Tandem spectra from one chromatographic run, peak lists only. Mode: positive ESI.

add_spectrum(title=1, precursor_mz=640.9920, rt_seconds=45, msms=[
    (543.9799,50),
    (520.0081,63),
    (519.9423,59),
    (517.9983,100),
    (444.8332,46),
    (419.9747,44),
    (386.7167,41),
    (341.0705,69),
    (338.9651,43),
    (320.3732,44)
])

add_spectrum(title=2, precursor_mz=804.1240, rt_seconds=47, msms=[
    (764.9780,8),
    (644.0051,12),
    (631.7882,13),
    (622.0280,7),
    (497.5948,7),
    (289.9505,7),
    (184.1220,7),
    (184.1025,9),
    (183.0990,100),
    (173.0470,7)
])

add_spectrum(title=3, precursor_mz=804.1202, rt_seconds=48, msms=[
    (758.9015,5),
    (685.3920,5),
    (644.0104,24),
    (602.9548,5),
    (475.9914,5),
    (384.9311,6),
    (337.9968,5),
    (184.0999,13),
    (183.1000,100),
    (181.0857,11)
])

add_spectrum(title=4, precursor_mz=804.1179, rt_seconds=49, msms=[
    (644.0142,16),
    (184.0999,11),
    (183.0990,100),
    (181.0867,10)
])

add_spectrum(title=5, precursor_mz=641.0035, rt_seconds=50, msms=[
    (608.5914,54),
    (603.0328,52),
    (602.0112,100),
    (473.4342,79),
    (428.9541,51),
    (413.1862,41),
    (335.9117,59),
    (242.0491,62),
    (232.9346,43),
    (189.0482,41)
])

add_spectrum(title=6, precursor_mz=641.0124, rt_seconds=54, msms=[
    (641.0044,100),
    (602.0236,75),
    (566.4987,39),
    (563.0295,31),
    (431.0186,33),
    (424.8053,32),
    (400.4339,39),
    (286.1244,33),
    (245.9627,31),
    (173.0353,32)
])

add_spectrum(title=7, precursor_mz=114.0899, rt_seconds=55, msms=[
    (114.0901,100),
    (90.9485,21)
])

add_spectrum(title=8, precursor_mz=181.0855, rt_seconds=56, msms=[
    (181.0837,100),
    (169.0365,11),
    (159.9681,33),
    (157.9724,10),
    (147.0127,13),
    (146.0221,12),
    (131.9688,10),
    (113.9650,19),
    (101.9924,15),
    (86.0574,9)
])

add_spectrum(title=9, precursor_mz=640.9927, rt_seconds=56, msms=[
    (619.0307,55),
    (602.0229,100),
    (551.7700,42),
    (406.0008,57),
    (375.0708,70),
    (336.9450,41),
    (333.0778,39),
    (300.0465,38),
    (243.9342,48),
    (207.1069,45)
])

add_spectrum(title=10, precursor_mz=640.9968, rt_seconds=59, msms=[
    (602.0109,67),
    (502.3532,67),
    (498.7547,76),
    (416.9793,73),
    (384.9182,85),
    (368.9795,70),
    (284.8764,70),
    (269.9367,100),
    (245.9302,97),
    (145.1084,76)
])

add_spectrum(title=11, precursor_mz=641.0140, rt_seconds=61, msms=[
    (635.7741,62),
    (603.0235,73),
    (602.0349,67),
    (502.3672,52),
    (393.9856,75),
    (372.8426,56),
    (328.9592,77),
    (241.0155,60),
    (206.9577,52),
    (171.7914,100)
])

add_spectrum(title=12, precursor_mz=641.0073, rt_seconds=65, msms=[
    (641.0032,42),
    (622.0558,19),
    (602.0151,100),
    (583.0215,17),
    (546.5259,21),
    (526.5336,19),
    (490.8250,19),
    (392.8849,19),
    (391.9900,19),
    (371.8562,21)
])

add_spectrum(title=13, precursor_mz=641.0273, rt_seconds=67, msms=[
    (602.0281,100),
    (594.8683,32),
    (545.3110,41),
    (539.9991,37),
    (507.5735,39),
    (440.4447,27),
    (355.9921,27),
    (350.8682,35),
    (290.1572,28),
    (167.0324,25)
])

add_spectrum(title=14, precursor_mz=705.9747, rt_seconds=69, msms=[
    (705.9717,14),
    (646.0407,5),
    (645.0135,25),
    (644.0130,100),
    (622.0098,5),
    (602.0251,9),
    (597.4267,6),
    (541.5646,4),
    (331.9550,5),
    (183.0933,6)
])

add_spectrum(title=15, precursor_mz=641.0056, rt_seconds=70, msms=[
    (641.0043,100),
    (602.0278,82),
    (601.9698,16),
    (582.0143,23),
    (542.0301,18),
    (540.0014,16),
    (530.4699,18),
    (468.9059,16),
    (340.9149,14),
    (311.0237,16)
])

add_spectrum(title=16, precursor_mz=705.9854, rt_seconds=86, msms=[
    (705.9886,17),
    (645.0058,25),
    (644.0071,100),
    (643.9214,5),
    (643.8848,5),
    (640.9901,8),
    (622.0302,5),
    (517.9985,6),
    (398.0043,4),
    (239.9532,4)
])

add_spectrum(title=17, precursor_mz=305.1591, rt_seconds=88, msms=[
    (305.1573,100),
    (303.0999,6),
    (281.9401,11),
    (280.0763,4),
    (209.0682,9),
    (139.0371,5),
    (88.9303,4)
])

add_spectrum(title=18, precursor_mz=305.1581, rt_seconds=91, msms=[
    (305.1598,100),
    (284.1057,6),
    (195.0925,5),
    (189.0077,4),
    (158.9963,6),
    (138.0614,12),
    (137.0551,5),
    (112.9894,6)
])

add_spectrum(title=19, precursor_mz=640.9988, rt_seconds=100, msms=[
    (641.0048,100),
    (602.0206,68),
    (518.0036,43),
    (507.1011,30),
    (499.9981,29),
    (477.0352,26),
    (374.9531,40),
    (365.9449,34),
    (350.9454,28),
    (259.0871,30)
])

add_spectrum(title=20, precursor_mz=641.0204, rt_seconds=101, msms=[
    (633.2919,32),
    (622.0128,36),
    (617.9668,56),
    (602.0228,100),
    (490.9480,39),
    (477.9958,32),
    (434.9105,34),
    (416.0003,40),
    (356.0793,41),
    (260.0672,31)
])

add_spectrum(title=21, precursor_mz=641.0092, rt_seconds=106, msms=[
    (641.0048,100),
    (602.0254,54),
    (596.1731,26),
    (587.5511,31),
    (521.8911,27),
    (514.9415,33),
    (464.9299,29),
    (265.0351,40),
    (238.0490,26),
    (204.9799,37)
])

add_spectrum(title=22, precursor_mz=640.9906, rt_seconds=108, msms=[
    (623.9980,59),
    (602.0124,100),
    (595.5247,67),
    (534.1177,67),
    (504.3767,57),
    (415.0237,69),
    (351.9220,56),
    (185.0819,78),
    (177.0110,59),
    (125.9927,54)
])

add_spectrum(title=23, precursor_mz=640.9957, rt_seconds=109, msms=[
    (640.9927,100),
    (622.0314,46),
    (602.4626,24),
    (602.0237,63),
    (490.9816,27),
    (393.9728,22),
    (356.0854,33),
    (331.0834,23),
    (271.9720,25),
    (247.9410,25)
])

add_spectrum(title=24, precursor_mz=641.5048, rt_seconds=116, msms=[
    (641.5033,76),
    (622.0366,100),
    (602.0173,54),
    (503.6593,46),
    (476.9902,45),
    (378.9709,42),
    (344.9342,54),
    (311.0975,42),
    (278.9707,43),
    (268.0638,43)
])

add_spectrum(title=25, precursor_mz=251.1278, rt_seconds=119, msms=[
    (251.1245,100),
    (245.9783,7),
    (218.1245,9),
    (211.0703,8),
    (199.0796,7),
    (193.0809,11)
])

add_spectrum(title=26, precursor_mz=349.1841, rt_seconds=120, msms=[
    (349.1855,100),
    (344.9229,1),
    (331.0196,1),
    (303.0621,1),
    (271.0356,1),
    (259.9082,1),
    (237.0782,1),
    (205.9913,1),
    (191.0436,1),
    (185.0830,12)
])

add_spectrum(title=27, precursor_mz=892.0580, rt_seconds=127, msms=[
    (623.0240,12),
    (622.0283,100),
    (477.9917,4),
    (271.0321,37),
    (156.0117,15)
])

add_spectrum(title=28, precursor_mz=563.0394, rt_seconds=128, msms=[
    (489.2865,7),
    (456.1018,7),
    (311.0301,9),
    (296.0168,8),
    (295.0121,16),
    (294.0166,20),
    (293.0136,100),
    (281.1324,6),
    (271.0344,6),
    (221.0491,6)
])

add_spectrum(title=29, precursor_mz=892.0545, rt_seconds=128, msms=[
    (623.0284,26),
    (622.1001,5),
    (622.0302,100),
    (540.0109,7),
    (273.0281,6),
    (272.0314,5),
    (271.0346,43),
    (156.0113,12)
])

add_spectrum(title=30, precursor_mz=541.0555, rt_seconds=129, msms=[
    (477.6930,4),
    (438.9664,5),
    (353.9556,5),
    (293.0003,4),
    (273.0257,8),
    (272.0265,11),
    (271.0338,100),
    (225.0592,5),
    (187.0935,4),
    (156.0109,51)
])

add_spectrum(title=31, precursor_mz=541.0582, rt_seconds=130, msms=[
    (407.9915,4),
    (348.1128,5),
    (273.0179,10),
    (272.0371,21),
    (271.0306,100),
    (158.0069,6),
    (156.0115,29),
    (133.0130,4)
])

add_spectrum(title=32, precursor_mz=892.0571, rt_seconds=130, msms=[
    (623.0349,14),
    (622.0287,100),
    (540.0058,5),
    (475.9917,5),
    (272.0331,7),
    (271.0319,50),
    (156.0108,14)
])

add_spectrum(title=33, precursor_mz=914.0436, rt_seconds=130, msms=[
    (752.7575,7),
    (745.5807,8),
    (643.9996,13),
    (622.0292,7),
    (597.0049,9),
    (526.9720,7),
    (295.0881,9),
    (294.0155,23),
    (293.0182,100),
    (239.1493,6)
])

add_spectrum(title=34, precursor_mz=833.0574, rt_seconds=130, msms=[
    (563.0367,15),
    (295.0126,9),
    (294.0219,16),
    (293.0140,100),
    (271.0250,4)
])

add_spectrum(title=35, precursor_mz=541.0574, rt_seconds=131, msms=[
    (355.0621,5),
    (273.0291,13),
    (272.0363,15),
    (271.1138,4),
    (271.0327,100),
    (156.0113,23)
])

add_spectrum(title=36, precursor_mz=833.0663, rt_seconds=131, msms=[
    (623.0276,7),
    (597.0121,7),
    (581.0398,6),
    (563.0395,31),
    (311.0212,15),
    (295.0154,14),
    (294.9880,6),
    (294.0154,24),
    (293.0136,100),
    (271.0227,7)
])

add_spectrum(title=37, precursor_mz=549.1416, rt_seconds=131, msms=[
    (475.4124,8),
    (375.9576,10),
    (363.0198,12),
    (344.9944,17),
    (304.9911,9),
    (299.0481,10),
    (293.0186,16),
    (280.1221,8),
    (279.1217,100),
    (277.0242,8)
])

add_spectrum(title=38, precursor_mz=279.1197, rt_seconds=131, msms=[
    (279.1196,100),
    (255.0040,7),
    (224.0230,9),
    (213.9257,9),
    (199.1017,8),
    (195.0183,10),
    (156.0119,7),
    (155.9705,10),
    (151.0391,16),
    (142.9984,9)
])

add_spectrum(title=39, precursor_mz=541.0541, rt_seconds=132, msms=[
    (539.1714,6),
    (498.4039,5),
    (485.8642,5),
    (427.4099,6),
    (283.1534,7),
    (279.1136,7),
    (273.0280,18),
    (272.0221,5),
    (271.0322,100),
    (156.0120,56)
])

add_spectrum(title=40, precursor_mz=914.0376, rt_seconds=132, msms=[
    (881.8800,9),
    (644.0390,11),
    (616.8565,8),
    (529.8541,8),
    (471.0291,9),
    (295.0030,13),
    (294.0169,9),
    (293.0139,100),
    (292.9825,12),
    (289.1059,8)
])

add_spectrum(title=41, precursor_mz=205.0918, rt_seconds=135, msms=[
    (205.0916,100),
    (192.9671,7),
    (183.0819,22),
    (181.0382,5),
    (171.9832,6),
    (163.0262,6),
    (161.0636,15),
    (156.0125,7),
    (139.0527,10),
    (132.0543,6)
])

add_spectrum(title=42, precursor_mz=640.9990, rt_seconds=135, msms=[
    (641.0034,100),
    (622.0402,27),
    (602.0273,34),
    (563.0842,18),
    (562.0018,17),
    (543.6133,21),
    (540.0138,24),
    (265.0809,16),
    (226.9099,18),
    (205.0922,19)
])

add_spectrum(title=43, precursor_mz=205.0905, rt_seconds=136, msms=[
    (205.0899,100),
    (190.0406,10),
    (183.0807,8),
    (181.0565,10),
    (163.0284,12),
    (162.0652,6),
    (161.0644,17),
    (90.9477,7)
])

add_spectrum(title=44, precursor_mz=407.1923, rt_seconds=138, msms=[
    (368.0205,51),
    (361.0758,100),
    (349.1870,90),
    (348.8518,63),
    (342.8908,55),
    (315.3146,59),
    (292.9955,55),
    (269.0484,67),
    (176.9385,53),
    (124.0423,78)
])

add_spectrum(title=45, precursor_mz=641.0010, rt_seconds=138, msms=[
    (641.0004,100),
    (622.0121,13),
    (602.0198,21),
    (559.5643,13),
    (559.0790,13),
    (552.7993,13),
    (542.0626,13),
    (360.0143,15),
    (353.0627,14),
    (301.0683,12)
])

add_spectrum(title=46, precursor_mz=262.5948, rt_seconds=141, msms=[
    (260.0950,11),
    (260.0449,10),
    (252.0932,15),
    (251.0876,100),
    (236.0823,15),
    (175.0949,9),
    (171.1180,9),
    (159.1140,12),
    (145.0345,9),
    (98.9758,20)
])

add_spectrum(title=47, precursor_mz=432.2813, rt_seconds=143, msms=[
    (416.2546,13),
    (415.2553,100),
    (327.2086,7),
    (281.0453,5),
    (267.1765,6),
    (222.1468,6),
    (221.1402,11),
    (177.1091,16),
    (133.0875,20),
    (89.0573,10)
])

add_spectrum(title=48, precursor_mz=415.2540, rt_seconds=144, msms=[
    (415.2562,83),
    (265.1598,9),
    (221.1381,15),
    (177.1119,39),
    (177.0900,7),
    (133.0852,100),
    (131.0696,9),
    (107.0687,8),
    (90.0593,9),
    (89.0583,36)
])

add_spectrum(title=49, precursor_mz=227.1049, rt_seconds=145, msms=[
    (227.1048,100),
    (209.1164,6),
    (207.0802,10),
    (205.0950,15),
    (205.0225,6),
    (183.0778,10),
    (163.9406,6),
    (163.0314,8),
    (161.0647,16),
    (153.0615,7)
])

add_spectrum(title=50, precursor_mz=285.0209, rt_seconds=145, msms=[
    (285.0242,66),
    (283.1534,15),
    (283.1053,9),
    (241.0875,9),
    (194.9680,14),
    (157.0162,11),
    (156.0095,100),
    (130.0152,15),
    (108.0411,8),
    (93.0501,10)
])

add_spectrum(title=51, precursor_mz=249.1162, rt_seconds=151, msms=[
    (249.1159,100),
    (227.1095,8),
    (189.0409,7),
    (184.0564,8),
    (171.0844,9),
    (165.9079,7),
    (163.0249,19),
    (145.0170,8),
    (139.0721,7),
    (139.0527,9)
])

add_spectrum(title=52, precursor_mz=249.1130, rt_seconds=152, msms=[
    (249.1151,100),
    (231.1087,5),
    (219.0246,6),
    (202.9408,4),
    (195.1845,4),
    (186.9732,5),
    (161.0955,6),
    (152.0607,4),
    (131.0849,5),
    (129.0694,5)
])

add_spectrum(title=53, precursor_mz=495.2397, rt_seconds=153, msms=[
    (495.2402,100),
    (493.2879,6),
    (470.9993,5),
    (439.5108,7),
    (437.2505,13),
    (384.9694,6),
    (367.1396,7),
    (277.1156,5),
    (275.0414,5),
    (146.0022,6)
])

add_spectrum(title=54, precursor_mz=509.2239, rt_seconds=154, msms=[
    (509.2245,100),
    (457.1161,11),
    (451.2188,24),
    (451.1079,7),
    (442.1155,7),
    (434.0659,7),
    (421.1560,9),
    (384.8926,9),
    (355.0833,8),
    (296.9767,8)
])

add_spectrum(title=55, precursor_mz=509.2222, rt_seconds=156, msms=[
    (509.2208,100),
    (507.2920,6),
    (507.2490,7),
    (481.5574,6),
    (451.2105,9),
    (433.0597,6),
    (401.0364,7),
    (364.9929,6),
    (223.0930,6),
    (181.0503,10)
])

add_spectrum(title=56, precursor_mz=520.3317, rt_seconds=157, msms=[
    (520.3362,66),
    (505.3130,8),
    (504.3123,31),
    (503.3138,100),
    (411.9490,6),
    (358.0891,6),
    (177.1122,14),
    (163.0751,6),
    (133.0844,19),
    (89.0607,12)
])

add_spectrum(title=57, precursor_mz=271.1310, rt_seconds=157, msms=[
    (271.1326,100),
    (265.0893,6),
    (251.0769,6),
    (249.1193,12),
    (249.0688,6),
    (225.0580,4),
    (205.1651,5),
    (189.0529,7),
    (161.0672,8),
    (99.0791,4)
])

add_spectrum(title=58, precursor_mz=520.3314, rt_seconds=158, msms=[
    (520.3363,100),
    (504.3133,60),
    (503.2980,68),
    (498.4098,27),
    (362.0796,18),
    (242.9670,18),
    (221.1398,25),
    (133.0843,38),
    (121.0626,19),
    (89.0602,40)
])

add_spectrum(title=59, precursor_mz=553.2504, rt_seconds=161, msms=[
    (523.2650,42),
    (511.2480,45),
    (496.2425,100),
    (495.2503,91),
    (464.0916,42),
    (437.2315,89),
    (263.1273,42),
    (247.9259,49),
    (161.1366,47),
    (136.9219,51)
])

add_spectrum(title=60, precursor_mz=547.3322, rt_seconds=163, msms=[
    (547.3351,95),
    (503.3004,10),
    (463.0802,9),
    (415.2506,11),
    (240.1534,10),
    (221.1398,14),
    (177.1138,61),
    (133.0857,100),
    (103.0363,9),
    (89.0580,46)
])

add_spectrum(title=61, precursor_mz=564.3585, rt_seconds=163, msms=[
    (564.3543,100),
    (548.3367,39),
    (547.3332,73),
    (505.1392,22),
    (291.0422,22),
    (273.0338,19),
    (267.1557,16),
    (177.1132,42),
    (133.0854,57),
    (89.0576,30)
])

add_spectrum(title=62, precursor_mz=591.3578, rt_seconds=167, msms=[
    (591.3620,100),
    (501.2281,10),
    (422.1102,10),
    (399.2420,11),
    (288.0461,11),
    (283.1686,15),
    (221.1312,14),
    (177.1131,30),
    (133.0871,80),
    (89.0596,75)
])

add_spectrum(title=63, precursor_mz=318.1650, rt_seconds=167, msms=[
    (318.1689,100),
    (316.6607,6),
    (284.9886,5),
    (276.0046,7),
    (257.0769,5),
    (248.0181,7),
    (223.0875,5),
    (205.0760,8),
    (148.0558,6),
    (138.0219,7)
])

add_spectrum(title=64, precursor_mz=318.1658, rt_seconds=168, msms=[
    (318.1663,100),
    (271.0522,5),
    (249.0602,10),
    (196.0369,5),
    (176.0769,7),
    (165.0713,6)
])

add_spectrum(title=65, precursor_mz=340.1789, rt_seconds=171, msms=[
    (340.1804,100),
    (338.1734,11),
    (337.6699,13),
    (315.6686,6),
    (304.0906,6),
    (276.0195,7),
    (237.0381,7),
    (221.1345,8),
    (144.0447,11),
    (128.9855,6)
])

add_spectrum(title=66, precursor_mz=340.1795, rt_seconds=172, msms=[
    (340.1750,100),
    (338.1829,5),
    (260.0831,6),
    (243.1052,7),
    (235.1360,5),
    (208.9531,6),
    (193.0040,6),
    (181.1028,8),
    (178.1286,9),
    (147.1163,5)
])

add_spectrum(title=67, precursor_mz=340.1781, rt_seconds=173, msms=[
    (340.1776,100),
    (294.0127,13),
    (260.0475,9),
    (240.9377,9),
    (229.8855,9),
    (227.0070,10),
    (211.0059,9),
    (200.9946,11),
    (175.0885,10),
    (123.0417,10)
])

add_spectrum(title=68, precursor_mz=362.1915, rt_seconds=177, msms=[
    (362.1918,100),
    (359.0141,5),
    (307.0573,5),
    (301.1381,4),
    (257.1461,5),
    (249.9780,4),
    (198.1237,4),
    (186.0944,5),
    (177.0821,5),
    (149.0526,7)
])

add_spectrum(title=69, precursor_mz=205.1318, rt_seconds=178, msms=[
    (205.1323,100),
    (196.1234,10),
    (196.0918,8),
    (194.1682,9),
    (194.0712,7),
    (181.0783,6),
    (181.0123,7),
    (178.1203,12),
    (176.9717,7),
    (173.0885,8)
])

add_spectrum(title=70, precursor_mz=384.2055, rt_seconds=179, msms=[
    (384.2035,100),
    (381.6953,10),
    (377.2547,3),
    (374.2521,4),
    (324.1632,4),
    (317.9606,5),
    (283.0486,3),
    (188.1006,3),
    (97.0297,3),
    (89.0612,6)
])

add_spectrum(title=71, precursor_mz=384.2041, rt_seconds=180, msms=[
    (384.2053,100),
    (382.2020,4),
    (327.1271,4),
    (304.0957,2),
    (300.0675,2),
    (245.1383,2),
    (201.0070,2),
    (196.0863,3),
    (166.0909,6),
    (144.0750,2)
])

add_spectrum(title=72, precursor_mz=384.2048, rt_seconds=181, msms=[
    (384.2026,100),
    (381.7110,3),
    (311.0125,3),
    (253.0902,4),
    (245.0678,4),
    (219.1074,4),
    (177.1094,3),
    (177.0537,4),
    (160.9180,4),
    (133.0993,3)
])

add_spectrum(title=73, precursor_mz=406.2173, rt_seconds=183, msms=[
    (406.2175,100),
    (404.1684,6),
    (403.7137,18),
    (395.7343,6),
    (301.0493,6),
    (260.9847,6),
    (188.1106,7),
    (166.0907,9),
    (121.1012,6),
    (120.9815,7)
])

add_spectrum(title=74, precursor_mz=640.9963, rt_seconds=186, msms=[
    (641.0016,100),
    (602.0286,81),
    (582.0170,43),
    (568.5091,39),
    (564.9708,41),
    (562.0112,45),
    (456.9738,40),
    (336.0540,40),
    (290.9199,47),
    (289.0280,40)
])

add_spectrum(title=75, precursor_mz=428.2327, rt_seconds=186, msms=[
    (428.2315,100),
    (426.2361,5),
    (412.5056,5),
    (349.0996,10),
    (249.0463,5),
    (232.1294,9),
    (210.1201,8),
    (188.1004,10),
    (156.0691,6),
    (149.1019,6)
])

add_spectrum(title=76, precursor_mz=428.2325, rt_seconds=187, msms=[
    (428.2301,100),
    (425.7359,11),
    (346.4298,8),
    (331.1650,7),
    (305.1960,7),
    (287.1439,7),
    (261.1462,8),
    (247.0200,10),
    (232.9455,8),
    (167.0795,8)
])

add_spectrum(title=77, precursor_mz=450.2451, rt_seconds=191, msms=[
    (450.2420,100),
    (447.7340,12),
    (447.2439,9),
    (367.1087,8),
    (355.1748,8),
    (338.0015,9),
    (329.0761,7),
    (318.0448,9),
    (291.0236,9),
    (221.1100,8)
])

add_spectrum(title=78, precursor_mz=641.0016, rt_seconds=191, msms=[
    (641.0057,100),
    (639.2060,22),
    (622.0231,26),
    (602.0204,78),
    (582.0090,21),
    (573.2568,25),
    (562.0278,20),
    (251.1163,20),
    (243.0159,18),
    (168.0261,20)
])

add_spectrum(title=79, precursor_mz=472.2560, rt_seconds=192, msms=[
    (472.2556,100),
    (469.2430,12),
    (456.0102,7),
    (383.0764,7),
    (352.9470,9),
    (222.9059,7),
    (210.9776,7),
    (207.0555,8),
    (134.0622,7),
    (89.0597,12)
])

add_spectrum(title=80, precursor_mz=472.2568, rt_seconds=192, msms=[
    (472.2577,100),
    (469.7408,16),
    (469.2476,11),
    (461.7687,5),
    (461.2671,5),
    (457.5217,4),
    (377.0440,5),
    (302.1457,4),
    (210.1262,4),
    (133.0904,4)
])

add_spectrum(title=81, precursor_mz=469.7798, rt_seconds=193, msms=[
    (469.7805,70),
    (467.2655,100),
    (409.0562,53),
    (360.9344,62),
    (232.1264,72),
    (195.0643,58),
    (192.7799,53),
    (143.0054,58),
    (133.0825,79),
    (89.0574,91)
])

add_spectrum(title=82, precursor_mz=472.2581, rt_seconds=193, msms=[
    (472.2615,100),
    (469.2456,15),
    (437.2017,8),
    (417.1698,11),
    (416.6920,12),
    (389.0295,10),
    (359.0846,10),
    (321.1009,12),
    (232.1174,15),
    (89.0586,9)
])

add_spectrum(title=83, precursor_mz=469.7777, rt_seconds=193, msms=[
    (461.7620,63),
    (461.2609,100),
    (444.0926,55),
    (372.0566,57),
    (321.0479,55),
    (288.0796,51),
    (207.0656,57),
    (189.0539,59),
    (174.0690,69),
    (89.0600,67)
])

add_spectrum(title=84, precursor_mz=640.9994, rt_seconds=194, msms=[
    (640.9945,100),
    (639.3207,42),
    (603.0183,36),
    (602.0240,97),
    (537.4958,36),
    (516.0059,30),
    (506.9804,35),
    (502.2591,42),
    (341.0461,42),
    (204.0994,29)
])

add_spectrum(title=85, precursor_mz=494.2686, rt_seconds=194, msms=[
    (494.2667,100),
    (427.8026,7),
    (333.1360,10),
    (326.0963,12),
    (298.1588,8),
    (267.1614,7),
    (232.1277,7),
    (166.0885,8),
    (149.0139,8),
    (144.0755,8)
])

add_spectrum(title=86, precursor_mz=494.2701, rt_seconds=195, msms=[
    (494.2707,100),
    (492.2633,7),
    (491.7655,13),
    (491.2869,5),
    (491.2519,6),
    (483.7811,5),
    (483.2660,6),
    (415.1146,5),
    (254.1450,12),
    (89.0585,7)
])

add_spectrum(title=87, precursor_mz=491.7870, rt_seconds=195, msms=[
    (489.0958,54),
    (483.5108,52),
    (483.2693,58),
    (397.9213,58),
    (337.6729,92),
    (337.1420,68),
    (254.1448,50),
    (166.0893,100),
    (144.0802,58),
    (99.9860,52)
])

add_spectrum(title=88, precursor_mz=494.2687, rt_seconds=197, msms=[
    (494.2698,100),
    (491.7687,19),
    (491.2643,11),
    (459.1761,10),
    (411.1063,8),
    (403.4564,10),
    (255.0722,8),
    (254.1355,9),
    (239.0555,10),
    (155.0946,9)
])

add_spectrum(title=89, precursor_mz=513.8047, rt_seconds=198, msms=[
    (481.4366,61),
    (262.1249,71),
    (254.1449,100),
    (233.0502,61),
    (232.9419,71),
    (232.1355,82),
    (223.0039,51),
    (135.0748,59),
    (91.0749,55),
    (89.0592,82)
])

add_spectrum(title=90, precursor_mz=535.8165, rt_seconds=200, msms=[
    (510.0053,74),
    (427.2175,74),
    (407.4855,100),
    (401.0471,85),
    (293.9809,82),
    (275.0676,87),
    (256.9486,74),
    (178.9619,97),
    (133.0913,85),
    (117.0868,82)
])

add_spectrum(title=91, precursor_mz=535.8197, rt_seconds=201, msms=[
    (535.8149,77),
    (527.3071,100),
    (330.0110,79),
    (317.9351,74),
    (249.1258,86),
    (232.1253,84),
    (226.1207,77),
    (207.0502,77),
    (176.1222,74),
    (163.9676,79)
])

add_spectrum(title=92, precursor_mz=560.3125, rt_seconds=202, msms=[
    (560.3063,100),
    (558.2910,10),
    (557.2905,12),
    (549.8104,8),
    (401.1205,7),
    (389.0013,7),
    (386.0180,9),
    (321.1477,7),
    (268.9681,7),
    (167.0718,7)
])

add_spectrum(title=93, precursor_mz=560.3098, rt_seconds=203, msms=[
    (560.3065,100),
    (557.8044,5),
    (557.2989,6),
    (550.3290,6),
    (549.8194,9),
    (549.3127,7),
    (499.5630,5),
    (357.0600,5),
    (177.1178,5),
    (133.0847,6)
])

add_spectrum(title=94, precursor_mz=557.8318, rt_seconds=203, msms=[
    (550.3063,41),
    (549.3211,100),
    (528.3120,55),
    (514.2615,44),
    (356.1303,37),
    (304.8820,42),
    (276.1620,52),
    (229.0011,51),
    (189.9315,39),
    (149.0240,41)
])

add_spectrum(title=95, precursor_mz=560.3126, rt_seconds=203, msms=[
    (560.3152,100),
    (558.3362,10),
    (557.2841,7),
    (470.0869,6),
    (415.0782,7),
    (405.8007,6),
    (231.1184,6),
    (177.1150,6),
    (133.0834,9),
    (89.0579,13)
])

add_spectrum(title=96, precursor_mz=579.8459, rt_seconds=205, msms=[
    (579.8391,100),
    (571.3524,67),
    (559.0548,53),
    (515.2492,53),
    (504.9701,49),
    (485.9320,51),
    (388.0343,74),
    (219.1356,84),
    (214.9303,56),
    (134.0932,60)
])

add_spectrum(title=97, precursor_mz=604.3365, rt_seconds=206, msms=[
    (604.3329,100),
    (601.8486,13),
    (601.3318,28),
    (551.2196,10),
    (392.9236,9),
    (381.1234,9),
    (270.1052,11),
    (246.1057,9),
    (147.1004,9),
    (133.0868,12)
])

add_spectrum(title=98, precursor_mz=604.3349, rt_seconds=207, msms=[
    (604.3348,100),
    (601.8640,8),
    (601.3850,4),
    (593.3459,5),
    (583.3058,4),
    (518.2917,4),
    (517.5009,4),
    (309.1182,4),
    (167.0717,4),
    (144.0743,5)
])

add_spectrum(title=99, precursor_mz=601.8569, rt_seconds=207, msms=[
    (601.8508,79),
    (599.7507,41),
    (593.8323,89),
    (540.0698,44),
    (516.8894,41),
    (492.9782,44),
    (358.1606,48),
    (296.0100,41),
    (177.0804,46),
    (89.0660,100)
])

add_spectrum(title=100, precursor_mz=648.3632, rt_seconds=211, msms=[
    (648.3627,100),
    (645.8745,15),
    (645.0132,11),
    (637.8740,18),
    (397.1445,10),
    (338.1451,26),
    (337.1418,82),
    (335.1220,33),
    (283.2719,8),
    (166.0932,8)
])

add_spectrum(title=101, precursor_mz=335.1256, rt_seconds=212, msms=[
    (335.1279,100),
    (333.2073,10),
    (324.1348,11),
    (292.9617,10),
    (261.0988,14),
    (258.8615,11),
    (185.0578,12),
    (179.1076,13),
    (174.0685,11),
    (107.0464,8)
])

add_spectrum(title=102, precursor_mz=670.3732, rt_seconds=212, msms=[
    (670.3745,100),
    (668.3865,14),
    (667.9027,14),
    (659.8886,20),
    (541.2047,8),
    (502.1425,10),
    (484.9519,7),
    (311.0754,7),
    (280.1742,8),
    (239.9766,9)
])

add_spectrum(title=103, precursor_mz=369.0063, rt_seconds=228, msms=[
    (367.2158,67),
    (348.7309,59),
    (335.1922,61),
    (303.9470,78),
    (298.9908,53),
    (285.0980,55),
    (223.1309,57),
    (212.9150,100),
    (183.9553,94),
    (83.0853,55)
])

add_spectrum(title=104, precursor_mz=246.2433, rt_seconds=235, msms=[
    (246.2442,100),
    (240.1032,4),
    (235.1218,7),
    (228.2306,13),
    (224.9104,6),
    (223.0124,9),
    (219.0451,5),
    (177.0081,4),
    (163.0285,6),
    (155.0118,5)
])

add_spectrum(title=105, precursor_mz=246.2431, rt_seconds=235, msms=[
    (246.2449,100),
    (223.1008,6),
    (211.0652,6),
    (202.2257,7),
    (189.0116,7),
    (164.0430,6),
    (115.1093,5),
    (107.0854,5),
    (106.0872,8),
    (102.0854,6)
])

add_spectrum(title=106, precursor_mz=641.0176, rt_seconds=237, msms=[
    (637.3753,53),
    (622.0518,40),
    (618.9777,42),
    (614.2450,47),
    (602.0189,100),
    (600.9571,46),
    (582.0397,43),
    (459.0365,43),
    (301.0477,37),
    (167.0793,44)
])

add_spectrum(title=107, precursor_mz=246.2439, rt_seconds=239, msms=[
    (246.2441,100),
    (219.0236,11),
    (206.0766,7),
    (203.0607,11),
    (202.2206,10),
    (182.9733,7),
    (158.0430,11),
    (141.8846,7),
    (133.9649,8),
    (106.0846,15)
])

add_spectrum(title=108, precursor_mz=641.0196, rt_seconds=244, msms=[
    (617.9632,58),
    (596.5152,69),
    (576.3398,73),
    (561.9230,73),
    (520.9283,100),
    (455.9916,64),
    (412.0567,58),
    (329.2075,62),
    (261.2485,96),
    (167.0638,58)
])

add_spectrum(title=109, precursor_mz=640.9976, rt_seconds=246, msms=[
    (641.0056,92),
    (602.0288,100),
    (514.9711,31),
    (508.0256,32),
    (499.0139,39),
    (474.8041,31),
    (453.2654,33),
    (433.0694,32),
    (410.0202,31),
    (263.0877,33)
])

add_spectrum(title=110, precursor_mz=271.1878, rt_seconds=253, msms=[
    (271.1876,100),
    (246.0417,8),
    (235.9518,6),
    (228.1250,4),
    (226.1364,7),
    (225.0602,4),
    (217.0019,3),
    (205.0842,10),
    (162.9713,7),
    (93.0703,4)
])

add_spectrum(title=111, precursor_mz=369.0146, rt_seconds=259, msms=[
    (367.2088,87),
    (360.7542,49),
    (359.0026,46),
    (358.0081,50),
    (349.0090,100),
    (348.0063,78),
    (335.7250,53),
    (329.9917,46),
    (297.9851,55),
    (229.9245,64)
])

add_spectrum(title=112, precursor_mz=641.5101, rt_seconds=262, msms=[
    (602.9930,74),
    (602.0234,100),
    (582.8689,87),
    (567.3566,87),
    (510.0589,74),
    (491.9289,89),
    (486.4959,74),
    (477.0930,95),
    (232.1443,74),
    (159.1176,84)
])

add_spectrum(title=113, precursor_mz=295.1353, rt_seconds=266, msms=[
    (295.1315,14),
    (289.0027,8),
    (286.0058,8),
    (271.9704,8),
    (238.9284,9),
    (237.0990,11),
    (226.0294,9),
    (212.0777,10),
    (211.0752,100),
    (184.9938,8)
])

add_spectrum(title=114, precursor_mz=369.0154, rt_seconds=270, msms=[
    (350.0182,100),
    (348.9958,87),
    (348.6919,75),
    (338.9902,87),
    (309.1379,80),
    (278.2074,73),
    (274.1253,92),
    (258.0203,80),
    (113.9473,87),
    (105.0414,90)
])

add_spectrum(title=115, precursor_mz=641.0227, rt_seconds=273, msms=[
    (641.0146,100),
    (622.0416,54),
    (602.0244,93),
    (593.3227,50),
    (542.0118,46),
    (432.3342,49),
    (414.8238,43),
    (345.0482,43),
    (154.9254,46),
    (135.0089,43)
])

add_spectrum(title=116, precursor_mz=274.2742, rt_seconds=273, msms=[
    (274.2755,100),
    (256.2645,14),
    (246.0859,7),
    (231.0829,6),
    (228.2359,7),
    (192.9997,7),
    (178.0090,8),
    (171.1229,6),
    (155.0045,8),
    (109.0996,7)
])

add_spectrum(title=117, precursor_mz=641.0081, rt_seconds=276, msms=[
    (641.0031,100),
    (618.0932,33),
    (602.0222,60),
    (564.9841,31),
    (514.3468,28),
    (490.4891,27),
    (320.2261,29),
    (201.0098,27),
    (172.9882,29),
    (137.0182,28)
])

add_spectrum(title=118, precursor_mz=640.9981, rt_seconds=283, msms=[
    (487.6658,79),
    (471.2736,77),
    (436.7843,79),
    (316.1160,100),
    (233.1561,87),
    (223.9980,79),
    (221.1406,82),
    (219.0722,87),
    (212.9808,85),
    (133.0844,95)
])
